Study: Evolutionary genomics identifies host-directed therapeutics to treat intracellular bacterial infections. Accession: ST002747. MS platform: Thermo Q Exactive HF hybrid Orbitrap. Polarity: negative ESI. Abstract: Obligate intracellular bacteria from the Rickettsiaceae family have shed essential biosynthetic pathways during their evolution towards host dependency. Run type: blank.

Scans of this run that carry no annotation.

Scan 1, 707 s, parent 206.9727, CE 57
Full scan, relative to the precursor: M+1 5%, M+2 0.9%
strong (>30%): 75.0032 118.9930 162.9828 206.9730
weak (<5%): 78.9594 94.9931

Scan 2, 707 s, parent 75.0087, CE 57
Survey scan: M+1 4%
strong (>30%): 75.0087
medium (5-30%): 56.7173

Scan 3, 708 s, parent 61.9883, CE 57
strong (>30%): 61.9883

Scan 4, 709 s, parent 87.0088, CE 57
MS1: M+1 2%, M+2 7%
strong (>30%): 59.3183 87.0086

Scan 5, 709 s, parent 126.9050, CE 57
strong (>30%): 126.9049
weak (<5%): 61.9150 82.9896

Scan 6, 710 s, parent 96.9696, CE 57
strong (>30%): 78.9591
medium (5-30%): 96.9697

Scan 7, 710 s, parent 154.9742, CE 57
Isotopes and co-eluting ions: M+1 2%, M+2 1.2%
strong (>30%): 66.9945 110.9843
medium (5-30%): 78.9589 154.9744
weak (<5%): 98.9842

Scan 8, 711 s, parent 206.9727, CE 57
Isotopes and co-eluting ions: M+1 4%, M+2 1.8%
strong (>30%): 75.0032 118.9929 162.9828 206.9728
medium (5-30%): 78.9592
weak (<5%): 84.9439 94.9928 179.8692 189.9858

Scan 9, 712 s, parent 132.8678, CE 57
strong (>30%): 132.8679
medium (5-30%): 52.6382 60.2902 88.3213 88.6585 101.1227
weak (<5%): 70.0056

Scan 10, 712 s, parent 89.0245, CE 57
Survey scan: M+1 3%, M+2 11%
strong (>30%): 89.0244
medium (5-30%): 59.0137

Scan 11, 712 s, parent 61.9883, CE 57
strong (>30%): 61.9883

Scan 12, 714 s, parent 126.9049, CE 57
strong (>30%): 126.9049
weak (<5%): 68.8214 70.1739 74.5897 75.2770 82.9896 118.4382

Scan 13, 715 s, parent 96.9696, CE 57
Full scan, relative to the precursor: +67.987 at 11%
strong (>30%): 78.9591
medium (5-30%): 96.9696

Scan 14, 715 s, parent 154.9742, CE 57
strong (>30%): 66.9945 110.9844
medium (5-30%): 78.9590 96.9697 154.9737

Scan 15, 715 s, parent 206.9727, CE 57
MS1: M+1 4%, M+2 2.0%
strong (>30%): 75.0031 118.9929 162.9828 206.9723
medium (5-30%): 78.9595
weak (<5%): 172.1124

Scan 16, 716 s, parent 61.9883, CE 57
strong (>30%): 61.9883

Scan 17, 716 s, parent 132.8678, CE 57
strong (>30%): 132.8678
medium (5-30%): 91.0329
weak (<5%): 58.0321 76.9692

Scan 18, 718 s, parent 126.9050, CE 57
strong (>30%): 126.9050
weak (<5%): 98.7180 118.4764

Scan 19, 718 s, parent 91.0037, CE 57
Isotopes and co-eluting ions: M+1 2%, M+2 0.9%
strong (>30%): 52.0441 58.8891 60.9155 62.8902 66.0975 67.0180 67.0314 74.0724

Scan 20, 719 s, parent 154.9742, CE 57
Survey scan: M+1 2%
strong (>30%): 66.9945 110.9843
medium (5-30%): 78.9590 96.9697 154.9740
weak (<5%): 98.9843

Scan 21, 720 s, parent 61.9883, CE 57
strong (>30%): 61.9882

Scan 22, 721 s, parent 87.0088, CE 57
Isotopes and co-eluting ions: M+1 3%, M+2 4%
strong (>30%): 77.3252 87.0089
